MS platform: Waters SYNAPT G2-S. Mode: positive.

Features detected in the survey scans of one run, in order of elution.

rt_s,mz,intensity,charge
176,209.1152,5.4e2,-
179,303.1775,2.1e3,-
179,317.1205,1.4e3,-
179,251.1255,1.2e3,-
179,279.0953,6.6e2,-
179,103.9560,5.7e2,-
179,144.9921,4.0e2,-
179,158.1180,3.6e2,-
184,301.0744,5.9e2,-
184,771.7814,3.4e2,-
184,133.9122,3.3e2,-
184,584.5380,3.0e2,-
184,126.9603,2.7e2,-
184,192.9358,2.3e2,-
188,421.2395,1.8e3,-
188,317.1564,8.2e2,-
188,647.8405,7.2e2,-
188,154.9675,2.9e2,-
188,830.7404,2.8e2,-
192,223.0932,1.0e3,-
192,435.2180,7.8e2,-
192,656.9436,5.9e2,-
192,161.0959,4.4e2,-
192,291.8584,3.6e2,-
192,109.9700,3.5e2,-
192,130.0081,3.0e2,-
192,128.9713,2.1e2,-
196,347.2037,2.6e3,-
196,849.3376,1.2e3,2
196,170.0968,9.9e2,-
201,102.0136,7.9e2,-
201,105.9635,3.4e2,-
201,242.8873,3.3e2,-
201,125.9728,3.2e2,-
204,499.1909,1.0e3,-
204,361.1816,9.4e2,-
204,197.9166,5.8e2,-
204,137.9648,5.4e2,-
204,110.0090,2.9e2,-
208,271.1527,1.1e3,-
208,135.0439,9.3e2,-
208,140.9925,7.7e2,-
208,269.9091,6.9e2,-
208,169.9327,2.7e2,-
208,234.8649,2.4e2,-
212,130.0660,2.8e3,-
212,118.0654,1.2e3,-
212,172.9773,6.6e2,-
212,114.9658,5.5e2,-
212,222.9596,4.7e2,-
212,307.8606,3.6e2,-
212,193.9316,3.5e2,-
212,262.8584,2.9e2,-
216,229.1412,2.8e3,1
216,391.2292,2.6e3,1
216,237.9361,4.8e2,-
216,101.9582,3.3e2,-
216,168.9246,2.3e2,-
221,141.9838,2.0e3,-
221,243.1204,9.8e2,-
221,138.9902,5.9e2,-
221,270.8919,4.5e2,-
221,243.8837,4.3e2,-
221,253.9253,4.2e2,-
221,251.9006,3.5e2,-
221,131.9669,1.9e2,-
221,294.9492,1.8e2,-
224,125.9867,7.9e2,-
224,215.9778,6.4e2,-
224,509.2911,4.2e2,-
224,201.8883,3.8e2,-
224,288.8622,3.7e2,-
224,171.0992,3.4e2,-
224,301.0697,3.1e2,-
224,149.9268,2.7e2,-
224,177.9589,2.4e2,-
224,174.1279,2.1e2,-
224,124.9776,2.0e2,-
224,255.8788,1.8e2,-
229,191.9404,2.3e3,-
229,405.2096,6.2e2,-
229,317.1924,5.8e2,-
229,192.9306,5.3e2,-
229,247.8930,3.7e2,-
232,196.9125,6.6e2,-
232,414.2668,4.1e2,-
232,830.2419,3.3e2,-
232,309.1647,3.1e2,-
232,250.9521,2.6e2,-
232,339.8356,2.0e2,-
236,512.5774,2.0e3,-
236,101.9405,5.3e2,-
236,247.8903,4.1e2,-
236,206.9459,3.8e2,-
236,158.1175,2.7e2,-
236,127.9790,2.5e2,-
236,178.9093,2.2e2,-
236,133.9305,1.4e2,-
240,513.2451,8.5e2,-
240,771.2989,4.9e2,-
